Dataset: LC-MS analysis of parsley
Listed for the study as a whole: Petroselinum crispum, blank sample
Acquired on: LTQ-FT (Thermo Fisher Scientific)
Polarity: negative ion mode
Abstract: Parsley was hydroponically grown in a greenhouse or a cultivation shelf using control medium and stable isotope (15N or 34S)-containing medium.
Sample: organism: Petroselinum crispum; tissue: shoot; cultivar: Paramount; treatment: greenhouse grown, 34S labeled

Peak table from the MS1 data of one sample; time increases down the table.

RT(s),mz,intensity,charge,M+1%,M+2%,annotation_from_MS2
2447,583.2032,5.3e5,1,26,3,
2449,549.1829,2.9e5,1,21,4,
2453,463.2187,4.1e5,1,18,2,
2457,781.1457,1.8e6,1,32,7,
2457,433.2083,2.9e5,1,19,2,C20H33O10-
2457,693.1674,1.8e5,1,31,6,
2462,361.1506,5.0e5,1,11,1,
2464,775.3031,1.3e5,1,34,5,
2467,369.1559,1.4e5,1,17,-,
2469,811.1925,6.4e5,1,34,5,
2478,509.2240,6.6e5,1,20,-,
2478,463.2189,2.1e5,-,-,-,
2481,811.1563,8.6e5,1,34,7,
2490,367.1037,2.9e5,1,13,-,
2490,411.0937,2.7e5,1,16,1,
2490,547.2403,1.8e5,1,24,3,
2490,823.1939,1.5e5,1,35,9,
2495,338.0886,1.2e5,1,13,-,
2498,827.2615,2.2e5,1,34,6,
2500,589.1772,8.7e5,1,23,3,
2500,461.1666,6.6e5,1,16,1,
2500,415.1610,6.0e5,1,16,-,
2506,463.2190,1.6e5,1,18,-,
2508,461.2030,4.8e5,1,19,2,
2510,507.2083,1.1e6,1,22,2,
2512,901.3922,1.4e5,1,35,-,
2516,439.1822,4.9e5,1,14,-,
2522,391.1611,5.6e5,1,13,1,
2522,371.0986,4.0e5,1,13,1,
2522,345.1558,2.9e5,1,13,-,
2522,523.2191,1.4e5,1,27,-,
2525,717.2612,2.0e5,1,33,6,
2525,511.2401,1.3e5,1,24,-,
2525,679.1519,1.3e5,1,28,-,
2531,609.1461,6.6e5,1,24,3,
2538,517.1560,1.8e6,1,21,2,
2540,509.2241,6.1e5,1,19,1,
2540,463.2187,4.5e5,1,18,1,
2544,545.2246,1.3e5,1,24,-,
2546,377.1821,1.3e5,1,17,-,
2548,523.2040,2.3e5,1,24,-,
2550,505.1933,2.7e5,1,22,-,
2550,459.1877,1.6e5,1,16,-,
2552,849.3046,1.9e5,1,34,7,
2552,749.2306,1.8e5,1,33,8,
2554,597.1828,1.4e6,1,26,3,
2554,785.2871,1.3e6,1,36,3,
2554,779.3354,1.6e5,1,36,-,
2556,923.2829,1.4e6,1,43,11,
2556,789.3200,2.0e5,1,34,9,
2561,743.2769,2.0e6,1,35,6,
2563,651.1927,1.7e7,1,32,7,
2563,325.0930,1.1e7,1,13,1,
2563,915.2799,2.7e5,1,37,8,
2563,977.2957,2.2e5,1,46,13,
2565,769.2210,2.1e5,1,29,8,
2568,737.1944,2.9e5,1,31,7,
2568,799.3050,1.9e5,1,42,9,
2568,841.2425,1.2e5,1,40,14,
2570,787.3039,6.2e5,1,32,5,
2570,933.2322,3.9e5,1,43,12,
2570,797.2891,2.4e5,1,34,-,
2570,780.2734,2.3e5,1,34,8,
2573,607.1318,2.1e5,1,23,-,
2573,791.3359,1.3e5,1,31,8,
2575,829.3495,1.0e6,1,38,7,
2579,549.2555,7.7e5,1,23,2,
2579,503.2505,2.1e5,1,23,-,
2581,915.3509,2.2e5,1,44,11,
2581,593.2095,1.2e5,1,27,-,
2583,371.1352,1.4e5,1,14,-,
2585,545.1520,2.1e5,1,18,-,
2585,695.2198,1.3e5,1,33,-,
2587,411.0934,7.6e5,1,14,1,
2587,367.1037,4.9e5,1,15,-,
2587,823.1940,4.4e5,1,33,9,
2591,877.3347,4.3e5,1,38,9,
2593,511.2398,7.0e5,1,20,2,
2593,873.3031,5.1e5,1,41,9,
2593,465.2346,3.7e5,1,20,-,
2593,681.1312,1.7e5,1,29,6,
2595,959.3399,1.8e5,1,42,13,
2595,1013.4809,1.2e5,1,53,13,
2597,547.2396,1.0e6,1,24,3,
2597,1009.4490,2.4e5,1,44,12,
2597,725.1937,2.3e5,1,29,6,
2599,461.2030,5.8e5,1,18,1,
2602,507.2083,1.1e6,1,21,2,
2606,579.1361,1.6e5,1,23,4,
2608,587.1985,3.0e5,1,22,3,
2608,697.3655,1.3e5,1,31,7,
2610,609.1466,2.2e5,1,23,-,C27H29O16-
2613,589.1771,8.1e5,1,21,-,
2613,549.2556,4.7e5,1,22,3,
2613,761.2514,2.8e5,1,29,8,
2613,1109.3720,1.5e5,1,52,20,
2613,503.2505,1.5e5,1,22,-,
2613,1085.3880,1.3e5,1,50,16,
2613,591.1933,1.3e5,1,22,4,
2615,565.1925,1.7e6,1,27,3,
2615,385.1144,3.2e5,1,15,-,
2615,905.3098,1.2e5,1,38,10,
2617,859.4191,1.1e5,1,39,10,
2619,641.3031,2.5e5,1,24,5,
2619,732.2147,1.4e5,1,33,-,
2623,501.2379,1.5e5,1,17,4,
2626,567.2088,1.5e5,1,26,4,
2626,643.2247,1.2e5,1,27,5,
2628,939.2776,2.3e5,1,41,12,
2628,839.3363,1.1e5,1,42,11,
2630,469.1350,1.6e6,1,20,2,
2632,577.2904,1.2e5,1,23,-,
2637,609.1466,2.1e5,1,23,5,
2641,741.1880,2.9e5,1,29,6,
2641,695.1828,2.8e5,1,29,6,
2641,695.3496,1.5e5,1,32,-,
2650,473.1669,1.7e5,1,17,-,
2652,613.2143,1.1e5,1,27,4,
2654,547.2396,7.5e5,1,23,2,
2659,697.3653,1.4e5,1,31,6,
2661,497.1665,6.0e5,1,21,2,
2661,565.1932,2.5e5,1,24,3,
2666,311.1140,1.4e5,1,11,-,
2668,465.2709,3.0e5,1,17,-,
2672,579.1358,3.9e5,1,25,3,
2678,349.1132,1.8e5,1,12,-,
2681,431.1560,6.0e5,1,16,1,
2681,547.2405,1.3e5,-,-,-,
2692,695.1468,1.5e5,1,26,7,
2692,373.1872,1.4e5,1,15,-,
2695,675.1771,1.1e6,1,28,5,
2699,815.2042,2.7e5,1,36,10,
2701,785.1925,9.7e5,1,36,8,
2703,509.2246,1.8e5,1,20,-,
2703,603.1574,1.2e5,1,25,-,
2707,549.2550,2.0e6,1,24,2,
2707,921.4348,2.0e5,1,44,10,
2707,463.1827,1.8e5,1,19,-,
2709,503.2498,8.6e5,1,22,2,
2711,615.1933,3.7e5,1,25,4,
2713,811.1938,4.6e5,1,37,7,
2713,503.1777,1.6e5,1,22,-,
2715,457.1720,1.4e5,1,20,-,
2721,431.0987,2.7e5,1,18,-,
2721,487.1826,1.7e5,1,20,-,
2723,815.2034,7.4e5,1,36,8,C38H39O20-
2723,845.2146,2.9e5,1,39,10,
2725,395.1926,3.8e5,1,14,-,
2725,441.1981,2.4e5,1,16,-,
2725,781.2303,1.7e5,1,32,6,
2727,565.1567,3.6e5,1,19,-,
2729,693.1300,1.1e6,1,29,5,
2729,547.1675,2.7e5,1,21,-,
2729,649.1415,1.8e5,1,24,-,
2731,501.1620,1.4e5,1,27,-,
2733,387.1661,8.9e5,1,18,1,
2738,863.3187,1.1e6,1,36,9,
2738,431.1567,1.2e5,-,-,-,
2739,433.1723,1.5e5,1,16,-,
2742,843.2560,3.8e6,1,39,8,
2742,695.1479,1.7e5,1,29,-,
2744,901.2977,2.6e6,1,40,10,
2744,411.0936,2.5e6,-,-,-,
2744,615.1941,1.8e5,1,28,4,
2744,1255.3624,1.5e5,1,58,22,
2746,823.1936,5.2e6,1,40,9,
2746,367.1037,2.3e6,1,14,1,
2746,665.1375,2.0e5,1,25,5,
2746,1107.2495,1.5e5,1,47,21,
2746,1313.4038,1.4e5,1,77,28,
2746,1077.2401,1.4e5,1,53,20,
2746,1165.2935,1.2e5,1,49,-,
2749,881.2352,1.2e7,1,42,11,
2749,1293.3417,2.6e5,1,60,24,
2749,1351.3838,1.9e5,1,59,31,
2749,1135.2819,1.4e5,1,56,21,
2751,469.1352,1.1e7,1,20,1,
2751,939.2772,7.8e6,1,46,14,
2755,1033.2812,2.6e6,1,48,13,
2755,975.2396,2.4e6,1,39,10,
2757,1051.2662,1.5e5,2,93,-,
2757,1080.2876,1.3e5,2,98,-,
2757,1362.3634,1.1e5,2,152,-,
2760,1333.3416,1.4e5,2,142,-,
2766,1174.2979,1.2e5,-,-,-,
2769,995.3039,1.1e6,1,49,14,
2769,387.1664,2.6e5,-,-,-,
2774,1173.2942,2.4e5,-,-,-,
2776,1127.2848,2.2e6,1,62,14,
2776,1127.7887,8.3e5,2,162,-,
2776,845.2146,8.2e5,2,90,-,
2776,1409.3632,4.3e5,2,145,-,
2776,509.2247,1.4e5,1,21,-,
2779,563.1401,7.3e6,1,25,3,
2779,1029.3470,1.8e5,1,43,18,
2779,465.1985,1.4e5,1,20,-,
2781,609.1456,2.0e6,1,24,4,
2790,991.2729,1.1e6,1,47,15,
2792,383.1351,5.3e5,1,15,-,
2792,855.2575,4.5e5,1,35,11,
